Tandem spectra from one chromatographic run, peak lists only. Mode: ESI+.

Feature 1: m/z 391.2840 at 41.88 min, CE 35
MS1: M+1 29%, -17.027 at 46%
148.990 <1000>
167.067 <191>
279.017 <277>
296.942 <49>
298.207 <66>
299.006 <152>
373.240 <322>

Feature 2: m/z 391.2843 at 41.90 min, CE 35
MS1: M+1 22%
149.014 <1000>
166.944 <276>
279.025 <283>
296.970 <184>
298.012 <478>
298.993 <395>
309.071 <70>
327.114 <151>
328.786 <67>
345.167 <127>
355.346 <81>
372.201 <205>
373.126 <247>
374.042 <91>

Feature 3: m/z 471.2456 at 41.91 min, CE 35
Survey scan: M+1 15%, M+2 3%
177.028 <107>
217.991 <737>
384.167 <42>
425.120 <128>
429.424 <204>
430.080 <1000>
446.882 <115>
447.729 <195>
453.272 <106>

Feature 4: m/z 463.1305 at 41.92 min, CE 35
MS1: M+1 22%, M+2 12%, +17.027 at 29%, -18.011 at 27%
193.151 <152>
195.164 <99>
207.165 <64>
226.918 <62>
319.366 <70>
398.996 <240>
400.054 <108>
416.963 <139>
418.245 <78>
419.176 <72>
422.165 <215>
427.171 <117>
445.319 <1000>
448.321 <161>

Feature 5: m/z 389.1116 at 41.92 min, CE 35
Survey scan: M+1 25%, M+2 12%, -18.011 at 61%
135.050 <45>
149.110 <93>
166.822 <98>
223.186 <45>
279.240 <47>
283.151 <41>
297.094 <1000>
325.064 <152>
326.121 <73>
343.109 <202>
344.017 <124>
347.918 <107>
370.954 <458>

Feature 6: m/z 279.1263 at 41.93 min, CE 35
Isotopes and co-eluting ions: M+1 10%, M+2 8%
167.072 <41>
193.049 <607>
201.237 <67>
205.011 <167>
207.063 <208>
209.131 <133>
221.011 <438>
235.058 <1000>
237.159 <92>
243.159 <103>
253.152 <118>
261.254 <258>
263.056 <422>

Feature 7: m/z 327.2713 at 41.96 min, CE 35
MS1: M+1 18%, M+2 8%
227.204 <71>
249.220 <103>
250.915 <101>
281.194 <51>
285.887 <48>
309.301 <1000>

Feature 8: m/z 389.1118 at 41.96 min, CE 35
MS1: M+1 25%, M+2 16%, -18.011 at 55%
137.099 <93>
149.031 <107>
167.039 <55>
222.936 <50>
296.912 <1000>
325.191 <117>
326.121 <149>
343.006 <189>
344.091 <50>
353.310 <54>
370.278 <72>
371.117 <297>

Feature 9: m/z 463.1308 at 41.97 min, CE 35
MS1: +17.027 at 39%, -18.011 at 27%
308.168 <66>
358.023 <88>
365.669 <63>
366.987 <75>
389.868 <78>
398.857 <154>
402.464 <87>
405.004 <108>
417.029 <234>
421.760 <122>
422.363 <213>
427.234 <191>
444.916 <1000>
445.886 <178>

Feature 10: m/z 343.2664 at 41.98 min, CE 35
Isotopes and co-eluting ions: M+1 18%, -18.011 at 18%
249.276 <42>
301.242 <46>
307.197 <60>
325.218 <1000>

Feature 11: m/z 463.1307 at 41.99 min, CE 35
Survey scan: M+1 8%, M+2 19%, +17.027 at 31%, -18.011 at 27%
193.125 <74>
207.103 <104>
223.059 <196>
296.944 <207>
371.065 <381>
398.692 <130>
399.413 <66>
403.031 <65>
416.317 <80>
417.107 <87>
423.026 <59>
427.064 <113>
444.896 <1000>
446.192 <83>

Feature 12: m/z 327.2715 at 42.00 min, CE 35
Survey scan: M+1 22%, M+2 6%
186.206 <214>
213.202 <42>
227.238 <42>
249.244 <105>
251.008 <46>
281.229 <53>
285.817 <44>
309.213 <1000>

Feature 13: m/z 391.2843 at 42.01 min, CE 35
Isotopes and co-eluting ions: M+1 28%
149.001 <1000>
167.044 <298>
278.999 <335>
298.939 <273>
332.933 <64>
342.047 <65>
345.095 <104>
350.115 <65>
370.357 <45>
373.134 <298>
374.186 <75>

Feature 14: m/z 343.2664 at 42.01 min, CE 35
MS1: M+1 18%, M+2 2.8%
249.253 <54>
297.241 <53>
301.223 <69>
301.992 <45>
307.210 <86>
325.246 <1000>

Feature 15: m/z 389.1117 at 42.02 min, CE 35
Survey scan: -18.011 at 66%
137.073 <79>
149.079 <121>
167.033 <84>
285.050 <57>
297.077 <1000>
312.823 <41>
325.063 <174>
343.194 <150>
344.125 <49>
353.214 <53>
371.284 <231>
372.146 <43>

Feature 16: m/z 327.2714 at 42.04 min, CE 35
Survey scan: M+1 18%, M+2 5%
186.238 <340>
213.187 <62>
249.120 <127>
251.025 <71>
281.147 <68>
283.153 <88>
284.856 <46>
285.810 <54>
286.927 <42>
309.147 <1000>
310.213 <175>

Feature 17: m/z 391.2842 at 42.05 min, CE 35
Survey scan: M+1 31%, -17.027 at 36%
138.858 <47>
149.040 <1000>
167.017 <298>
259.908 <104>
278.941 <471>
297.106 <49>
299.257 <107>
330.989 <54>
345.328 <50>
355.221 <80>
373.218 <221>
374.327 <46>

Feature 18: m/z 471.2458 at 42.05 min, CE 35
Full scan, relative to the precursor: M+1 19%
177.019 <75>
218.067 <605>
384.236 <47>
407.184 <41>
425.159 <60>
429.975 <1000>
447.321 <132>
448.090 <58>
452.840 <81>

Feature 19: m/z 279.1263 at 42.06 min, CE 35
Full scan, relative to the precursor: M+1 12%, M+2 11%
167.108 <49>
193.142 <851>
201.207 <87>
204.944 <153>
207.113 <256>
209.064 <116>
221.093 <568>
233.253 <47>
234.995 <1000>
237.192 <90>
239.062 <53>
252.949 <246>
261.204 <319>
263.152 <434>

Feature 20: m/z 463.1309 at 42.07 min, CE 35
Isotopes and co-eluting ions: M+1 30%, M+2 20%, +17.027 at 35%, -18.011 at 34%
195.154 <100>
381.988 <122>
384.347 <87>
385.363 <95>
399.090 <347>
403.241 <142>
417.339 <109>
417.942 <91>
421.686 <239>
427.423 <284>
428.300 <130>
444.120 <210>
445.174 <1000>
445.986 <142>

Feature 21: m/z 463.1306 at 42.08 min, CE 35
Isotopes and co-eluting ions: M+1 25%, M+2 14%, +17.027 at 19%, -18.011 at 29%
149.083 <64>
166.892 <86>
223.039 <245>
296.995 <255>
370.934 <418>
399.426 <66>
400.413 <74>
415.962 <87>
417.049 <201>
422.015 <91>
443.521 <70>
444.334 <223>
445.023 <1000>
445.970 <115>

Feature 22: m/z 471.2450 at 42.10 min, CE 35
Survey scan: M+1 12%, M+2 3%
177.041 <62>
217.997 <588>
384.126 <52>
425.267 <62>
429.967 <1000>
446.512 <46>
447.445 <185>
448.226 <40>
453.149 <73>

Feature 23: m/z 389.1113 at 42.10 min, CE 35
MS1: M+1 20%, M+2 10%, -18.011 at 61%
133.083 <53>
135.163 <60>
137.093 <69>
149.038 <96>
281.083 <42>
296.980 <1000>
324.967 <152>
326.137 <44>
330.137 <54>
331.189 <63>
343.103 <79>
352.784 <71>
370.903 <467>
371.745 <65>

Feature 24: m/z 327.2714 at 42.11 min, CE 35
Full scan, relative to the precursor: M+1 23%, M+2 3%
227.221 <41>
249.249 <64>
285.968 <48>
291.217 <56>
309.182 <1000>

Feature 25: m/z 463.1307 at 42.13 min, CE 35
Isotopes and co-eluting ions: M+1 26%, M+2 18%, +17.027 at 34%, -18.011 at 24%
149.129 <116>
171.109 <49>
193.111 <69>
207.111 <65>
223.172 <139>
296.992 <250>
370.977 <417>
399.040 <149>
416.807 <257>
422.275 <52>
427.272 <59>
444.184 <274>
444.999 <1000>
445.866 <118>

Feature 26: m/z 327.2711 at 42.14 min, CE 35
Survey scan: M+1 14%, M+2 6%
213.127 <45>
251.038 <101>
285.831 <42>
309.318 <1000>

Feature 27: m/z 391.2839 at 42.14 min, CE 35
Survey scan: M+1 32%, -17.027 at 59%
149.166 <1000>
167.085 <214>
260.005 <74>
260.859 <136>
278.827 <362>
298.089 <45>
298.905 <200>
345.391 <50>
354.976 <55>
356.391 <46>
373.228 <270>
381.733 <58>

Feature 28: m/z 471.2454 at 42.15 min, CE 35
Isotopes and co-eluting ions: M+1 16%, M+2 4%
176.975 <87>
218.032 <593>
430.000 <1000>
447.027 <98>
447.857 <119>
453.182 <60>

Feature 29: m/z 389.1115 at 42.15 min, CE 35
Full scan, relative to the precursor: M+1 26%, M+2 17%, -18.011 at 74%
134.957 <99>
136.971 <50>
149.055 <112>
166.901 <56>
297.053 <1000>
325.047 <119>
331.826 <58>
339.976 <53>
342.283 <47>
343.220 <102>
344.116 <78>
370.935 <317>
371.882 <68>
380.848 <47>

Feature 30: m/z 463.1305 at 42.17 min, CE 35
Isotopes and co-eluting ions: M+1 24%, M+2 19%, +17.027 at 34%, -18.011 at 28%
149.198 <126>
166.916 <105>
171.208 <79>
223.081 <192>
281.152 <74>
297.019 <213>
371.057 <461>
399.078 <202>
416.813 <110>
417.436 <106>
421.968 <71>
444.061 <265>
445.034 <1000>
445.943 <158>

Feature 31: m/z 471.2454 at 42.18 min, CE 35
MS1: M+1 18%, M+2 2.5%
177.008 <73>
218.039 <673>
384.169 <100>
411.503 <46>
424.696 <41>
430.049 <1000>
446.720 <67>
448.231 <53>
453.057 <146>

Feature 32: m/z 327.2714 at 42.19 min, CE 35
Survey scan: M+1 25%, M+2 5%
186.225 <112>
227.221 <43>
249.310 <117>
250.984 <56>
309.186 <1000>

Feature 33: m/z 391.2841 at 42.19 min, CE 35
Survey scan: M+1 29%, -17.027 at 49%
149.004 <1000>
167.062 <240>
260.207 <119>
260.842 <79>
278.971 <427>
297.162 <41>
298.275 <43>
299.019 <188>
327.988 <44>
345.228 <66>
350.139 <76>
370.185 <55>
373.040 <149>

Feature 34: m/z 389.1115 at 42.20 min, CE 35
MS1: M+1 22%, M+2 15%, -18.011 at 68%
135.126 <47>
137.056 <54>
149.169 <49>
166.962 <55>
223.195 <75>
297.063 <1000>
324.991 <156>
326.243 <111>
342.840 <105>
343.777 <82>
347.893 <62>
353.240 <59>
370.157 <73>
371.136 <360>

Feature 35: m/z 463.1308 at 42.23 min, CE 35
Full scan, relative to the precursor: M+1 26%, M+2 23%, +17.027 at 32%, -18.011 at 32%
193.017 <119>
194.237 <109>
195.095 <77>
297.276 <78>
327.757 <76>
337.210 <84>
398.331 <87>
399.212 <99>
400.267 <84>
422.283 <84>
427.027 <190>
428.029 <86>
439.740 <90>
444.854 <1000>

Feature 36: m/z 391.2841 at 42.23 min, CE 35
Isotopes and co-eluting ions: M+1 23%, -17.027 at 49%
149.113 <1000>
167.068 <190>
260.156 <133>
260.918 <155>
279.024 <410>
296.904 <70>
298.360 <70>
299.105 <111>
327.952 <51>
349.320 <46>
355.392 <59>
362.996 <94>
373.192 <242>

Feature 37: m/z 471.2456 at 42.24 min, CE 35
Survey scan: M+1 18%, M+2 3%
177.071 <103>
218.023 <673>
327.325 <42>
384.181 <62>
424.999 <66>
429.394 <128>
430.044 <1000>
446.971 <124>
447.790 <228>
453.065 <45>

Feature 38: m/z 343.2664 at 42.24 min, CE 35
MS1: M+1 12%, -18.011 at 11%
297.155 <74>
301.370 <64>
307.306 <68>
325.189 <1000>

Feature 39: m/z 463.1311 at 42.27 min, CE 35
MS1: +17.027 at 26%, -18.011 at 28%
207.262 <96>
208.935 <71>
297.093 <121>
323.335 <75>
341.240 <205>
370.956 <168>
383.443 <105>
399.073 <206>
422.211 <167>
427.518 <112>
444.065 <77>
444.686 <319>
445.384 <1000>
454.201 <116>

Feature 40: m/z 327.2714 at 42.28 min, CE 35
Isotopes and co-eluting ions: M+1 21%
213.237 <55>
249.245 <88>
251.062 <50>
285.775 <55>
309.307 <1000>

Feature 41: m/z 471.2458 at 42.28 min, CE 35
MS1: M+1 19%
177.009 <66>
218.002 <700>
384.142 <49>
425.268 <79>
429.505 <117>
430.137 <1000>
446.273 <54>
453.315 <74>

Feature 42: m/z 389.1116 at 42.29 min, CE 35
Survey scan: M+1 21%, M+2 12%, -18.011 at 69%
167.032 <40>
223.240 <69>
283.009 <52>
297.025 <1000>
325.326 <189>
326.174 <42>
343.012 <73>
344.211 <79>
348.035 <59>
353.106 <150>
359.094 <43>
370.809 <321>
372.150 <66>
380.019 <60>

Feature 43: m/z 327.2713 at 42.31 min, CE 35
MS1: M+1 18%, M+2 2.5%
213.113 <46>
227.219 <51>
250.925 <84>
267.244 <42>
281.097 <49>
309.204 <1000>

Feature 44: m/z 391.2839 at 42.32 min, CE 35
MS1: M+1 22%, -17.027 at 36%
149.127 <1000>
166.894 <186>
260.136 <86>
261.044 <100>
278.942 <375>
297.350 <95>
299.112 <153>
345.403 <57>
350.134 <52>
373.174 <331>

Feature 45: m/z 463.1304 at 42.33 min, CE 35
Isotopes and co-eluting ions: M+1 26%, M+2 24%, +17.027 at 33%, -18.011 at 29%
172.791 <95>
191.065 <112>
207.236 <124>
282.288 <97>
297.047 <199>
380.722 <141>
399.108 <304>
400.187 <107>
416.911 <175>
422.261 <237>
429.178 <120>
445.319 <1000>
447.956 <169>
454.040 <155>

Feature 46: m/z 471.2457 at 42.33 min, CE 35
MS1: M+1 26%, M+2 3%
176.989 <99>
218.026 <651>
384.191 <89>
425.189 <129>
426.194 <44>
429.431 <127>
430.040 <1000>
446.169 <51>
453.123 <152>

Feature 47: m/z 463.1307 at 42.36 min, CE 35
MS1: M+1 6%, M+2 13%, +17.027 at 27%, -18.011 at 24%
193.197 <130>
333.302 <165>
361.320 <171>
381.842 <184>
384.076 <140>
400.492 <293>
417.971 <245>
422.143 <464>
426.837 <143>
443.765 <161>
444.667 <632>
445.343 <1000>
446.356 <174>
447.954 <125>

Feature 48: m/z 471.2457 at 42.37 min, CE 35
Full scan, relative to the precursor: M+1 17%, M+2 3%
177.008 <65>
217.987 <521>
384.108 <101>
424.396 <47>
429.978 <1000>
446.767 <52>
453.141 <68>

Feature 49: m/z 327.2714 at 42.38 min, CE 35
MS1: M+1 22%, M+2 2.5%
249.249 <124>
251.073 <63>
291.169 <42>
309.214 <1000>

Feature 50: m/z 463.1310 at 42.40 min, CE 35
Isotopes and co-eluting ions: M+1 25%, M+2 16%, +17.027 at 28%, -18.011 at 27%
149.072 <122>
166.895 <100>
171.161 <74>
193.135 <71>
223.148 <267>
297.042 <269>
370.930 <501>
398.877 <211>
416.289 <129>
417.368 <165>
427.189 <91>
444.393 <233>
445.041 <1000>
446.064 <152>

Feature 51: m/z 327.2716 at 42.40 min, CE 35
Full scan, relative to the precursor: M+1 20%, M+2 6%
227.192 <49>
249.219 <116>
250.918 <71>
291.293 <40>
308.686 <65>
309.325 <1000>

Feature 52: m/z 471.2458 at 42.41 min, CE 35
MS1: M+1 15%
176.963 <158>
218.074 <565>
425.157 <97>
426.015 <41>
429.389 <139>
430.003 <1000>
446.812 <66>
447.771 <183>
453.221 <133>

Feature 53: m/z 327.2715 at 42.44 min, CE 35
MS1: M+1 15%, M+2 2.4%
213.155 <41>
249.271 <64>
251.103 <71>
281.168 <69>
282.353 <47>
283.113 <51>
285.235 <43>
291.221 <68>
308.150 <125>
309.220 <1000>
310.272 <245>

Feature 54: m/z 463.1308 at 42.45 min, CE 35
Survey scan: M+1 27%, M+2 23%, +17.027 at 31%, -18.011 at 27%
207.082 <203>
224.925 <172>
308.206 <191>
355.261 <157>
363.353 <304>
370.928 <315>
399.237 <224>
417.209 <221>
422.050 <806>
437.078 <219>
444.865 <1000>
445.476 <601>
447.885 <183>
449.480 <165>

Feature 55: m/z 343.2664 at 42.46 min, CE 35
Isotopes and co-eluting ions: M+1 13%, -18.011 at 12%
297.165 <42>
298.118 <59>
301.261 <42>
302.069 <49>
307.294 <51>
325.210 <1000>

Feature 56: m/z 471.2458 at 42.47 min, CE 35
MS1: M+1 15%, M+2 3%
177.001 <56>
217.964 <544>
384.227 <75>
425.177 <74>
429.913 <1000>
446.249 <67>
447.475 <167>
452.652 <41>
453.252 <93>

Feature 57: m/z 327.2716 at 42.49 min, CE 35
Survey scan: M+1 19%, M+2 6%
199.186 <47>
213.180 <62>
227.185 <71>
249.211 <122>
251.000 <63>
252.932 <54>
265.335 <45>
269.239 <43>
281.320 <48>
282.175 <74>
283.125 <111>
309.320 <1000>
310.245 <295>

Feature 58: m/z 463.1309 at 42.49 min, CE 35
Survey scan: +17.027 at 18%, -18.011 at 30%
182.962 <106>
207.226 <168>
209.066 <81>
287.139 <70>
333.307 <69>
349.256 <93>
399.021 <399>
405.291 <151>
417.471 <64>
422.230 <78>
427.298 <116>
444.857 <1000>
446.356 <80>
448.028 <113>

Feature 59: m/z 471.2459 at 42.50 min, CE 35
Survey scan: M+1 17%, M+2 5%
177.026 <101>
218.009 <641>
384.339 <79>
413.280 <43>
425.046 <50>
429.445 <114>
430.061 <1000>
446.256 <56>
447.392 <223>
453.157 <146>

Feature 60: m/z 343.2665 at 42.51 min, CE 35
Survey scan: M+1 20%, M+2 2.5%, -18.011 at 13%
123.140 <53>
301.204 <63>
307.277 <56>
325.226 <1000>

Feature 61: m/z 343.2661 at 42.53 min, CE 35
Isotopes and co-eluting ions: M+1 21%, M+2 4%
123.146 <77>
279.083 <40>
281.163 <52>
297.240 <154>
299.216 <57>
300.980 <171>
302.121 <73>
307.376 <63>
324.249 <295>
325.216 <1000>
326.285 <182>
327.262 <49>

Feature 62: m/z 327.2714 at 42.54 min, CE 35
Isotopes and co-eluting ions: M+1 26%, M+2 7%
213.083 <60>
249.176 <107>
250.978 <89>
281.253 <42>
309.188 <1000>

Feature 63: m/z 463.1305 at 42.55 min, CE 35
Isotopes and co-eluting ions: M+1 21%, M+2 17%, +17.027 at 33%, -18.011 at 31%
195.141 <233>
207.069 <235>
297.142 <365>
371.161 <198>
381.275 <336>
398.658 <358>
399.912 <492>
403.085 <269>
405.286 <386>
416.790 <326>
417.803 <484>
427.200 <291>
444.828 <1000>
445.433 <489>

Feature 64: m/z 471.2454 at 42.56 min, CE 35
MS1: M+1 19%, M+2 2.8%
176.984 <107>
217.952 <444>
424.946 <83>
429.975 <1000>
447.230 <118>
447.992 <56>
453.004 <103>

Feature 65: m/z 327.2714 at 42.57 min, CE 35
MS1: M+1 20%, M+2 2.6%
213.228 <59>
227.270 <68>
251.170 <45>
281.173 <85>
282.309 <58>
283.108 <47>
285.201 <62>
285.888 <49>
286.818 <49>
309.252 <1000>
310.229 <253>

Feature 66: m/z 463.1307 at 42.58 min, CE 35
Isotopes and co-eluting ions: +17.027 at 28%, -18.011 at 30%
169.045 <65>
179.139 <73>
223.090 <65>
236.212 <77>
282.234 <83>
349.134 <106>
417.340 <121>
422.134 <169>
427.250 <228>
430.844 <72>
434.287 <82>
444.918 <1000>
446.073 <85>
448.136 <105>

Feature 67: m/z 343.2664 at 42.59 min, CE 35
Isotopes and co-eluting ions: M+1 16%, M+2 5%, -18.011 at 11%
123.122 <55>
297.236 <48>
301.173 <110>
307.346 <104>
325.259 <1000>

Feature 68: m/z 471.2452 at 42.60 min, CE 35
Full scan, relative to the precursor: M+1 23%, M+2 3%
176.989 <127>
217.918 <747>
229.185 <48>
243.019 <52>
425.016 <75>
429.990 <1000>
435.227 <42>
446.423 <46>
447.508 <223>
453.146 <158>

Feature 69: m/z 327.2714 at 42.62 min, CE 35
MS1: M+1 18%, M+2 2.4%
129.109 <42>
213.040 <68>
227.056 <40>
251.091 <64>
281.264 <95>
282.285 <51>
283.164 <62>
285.740 <68>
286.869 <41>
309.243 <1000>
310.255 <202>

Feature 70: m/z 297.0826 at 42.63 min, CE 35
281.114 <1000>

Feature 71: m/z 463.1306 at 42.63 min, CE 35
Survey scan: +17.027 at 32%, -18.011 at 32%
163.150 <207>
227.182 <98>
281.253 <92>
308.206 <178>
327.148 <125>
363.174 <123>
370.983 <107>
382.211 <123>
398.990 <374>
399.956 <428>
403.207 <189>
421.985 <267>
444.409 <515>
445.126 <1000>

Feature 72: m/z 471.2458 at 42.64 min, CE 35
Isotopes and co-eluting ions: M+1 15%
177.023 <78>
218.057 <493>
220.006 <44>
384.085 <81>
425.015 <117>
430.076 <1000>
447.308 <125>
447.965 <85>
453.144 <71>

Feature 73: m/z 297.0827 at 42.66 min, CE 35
279.235 <99>
281.075 <1000>
282.079 <139>

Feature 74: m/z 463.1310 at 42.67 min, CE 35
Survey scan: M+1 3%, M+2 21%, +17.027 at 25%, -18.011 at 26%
195.043 <88>
212.838 <100>
295.249 <75>
370.907 <177>
373.337 <74>
384.942 <115>
398.368 <83>
399.097 <226>
403.289 <192>
406.292 <80>
417.099 <352>
418.154 <103>
427.142 <104>
445.091 <1000>

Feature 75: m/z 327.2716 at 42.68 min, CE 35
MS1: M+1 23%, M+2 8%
249.209 <106>
250.957 <52>
309.295 <1000>

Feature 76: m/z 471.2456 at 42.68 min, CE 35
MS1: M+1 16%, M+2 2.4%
177.004 <76>
218.044 <495>
384.315 <85>
429.992 <1000>
446.956 <75>
447.673 <151>
453.118 <159>

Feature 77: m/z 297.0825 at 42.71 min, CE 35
281.138 <1000>
282.187 <104>

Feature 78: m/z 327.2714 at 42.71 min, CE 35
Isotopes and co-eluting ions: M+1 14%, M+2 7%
227.084 <54>
281.183 <42>
309.255 <1000>

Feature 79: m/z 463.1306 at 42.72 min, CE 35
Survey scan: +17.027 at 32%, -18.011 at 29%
208.098 <108>
348.941 <72>
353.193 <97>
364.070 <93>
371.045 <109>
399.171 <388>
404.432 <76>
417.148 <117>
422.108 <296>
427.371 <219>
445.054 <1000>
446.100 <90>
448.312 <96>
454.393 <182>

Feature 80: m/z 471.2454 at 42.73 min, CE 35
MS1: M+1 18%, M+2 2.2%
176.989 <78>
217.999 <639>
408.051 <58>
421.933 <45>
425.014 <51>
430.207 <1000>
435.295 <45>
447.081 <54>
447.802 <185>
453.112 <72>
454.195 <44>

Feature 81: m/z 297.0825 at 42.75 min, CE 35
279.278 <94>
281.077 <1000>
282.112 <119>

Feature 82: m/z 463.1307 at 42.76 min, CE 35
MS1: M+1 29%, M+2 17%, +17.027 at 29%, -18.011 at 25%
295.318 <184>
341.197 <278>
383.423 <172>
398.727 <297>
399.821 <291>
405.145 <196>
416.725 <172>
417.352 <348>
422.029 <565>
427.336 <418>
444.537 <512>
445.210 <1000>
447.844 <302>
454.279 <197>

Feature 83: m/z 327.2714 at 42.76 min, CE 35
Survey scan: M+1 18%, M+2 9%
213.165 <63>
249.160 <131>
251.105 <57>
280.917 <61>
309.216 <1000>

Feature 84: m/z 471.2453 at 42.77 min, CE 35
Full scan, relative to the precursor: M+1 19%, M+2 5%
176.989 <59>
218.068 <495>
408.225 <49>
411.304 <53>
425.338 <52>
429.985 <1000>
446.961 <104>
448.304 <41>
453.194 <58>

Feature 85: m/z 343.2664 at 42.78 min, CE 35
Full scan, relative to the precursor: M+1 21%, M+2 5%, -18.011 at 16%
175.000 <44>
249.292 <51>
296.974 <46>
301.238 <68>
307.326 <69>
325.232 <1000>

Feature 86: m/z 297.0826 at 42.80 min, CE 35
279.262 <126>
281.061 <1000>
282.165 <132>

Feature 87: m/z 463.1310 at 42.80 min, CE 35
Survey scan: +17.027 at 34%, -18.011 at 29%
194.959 <125>
208.135 <214>
297.897 <186>
399.280 <184>
417.082 <151>
421.658 <240>
422.313 <199>
427.167 <255>
428.152 <179>
444.487 <729>
445.215 <1000>
446.043 <219>
448.149 <140>
451.093 <134>

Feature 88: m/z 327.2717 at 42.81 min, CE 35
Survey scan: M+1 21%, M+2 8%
227.190 <55>
249.256 <88>
251.074 <91>
285.816 <67>
291.261 <49>
309.275 <1000>

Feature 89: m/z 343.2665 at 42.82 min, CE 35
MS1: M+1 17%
109.016 <42>
123.094 <43>
298.005 <83>
301.245 <91>
307.196 <75>
325.244 <1000>

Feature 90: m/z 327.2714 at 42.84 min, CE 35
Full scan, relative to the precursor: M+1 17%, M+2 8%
213.116 <58>
251.056 <61>
267.326 <41>
281.110 <84>
282.148 <46>
283.214 <86>
285.275 <44>
285.935 <54>
309.214 <1000>
310.352 <247>

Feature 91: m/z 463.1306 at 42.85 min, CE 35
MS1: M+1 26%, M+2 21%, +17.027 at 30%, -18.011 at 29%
209.840 <122>
222.952 <138>
351.335 <101>
375.324 <83>
381.180 <112>
399.045 <214>
400.278 <95>
405.004 <162>
416.973 <224>
422.246 <105>
427.336 <229>
444.412 <387>
445.138 <1000>
446.073 <166>

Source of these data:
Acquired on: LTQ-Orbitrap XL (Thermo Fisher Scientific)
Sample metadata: blank or medium control
Project: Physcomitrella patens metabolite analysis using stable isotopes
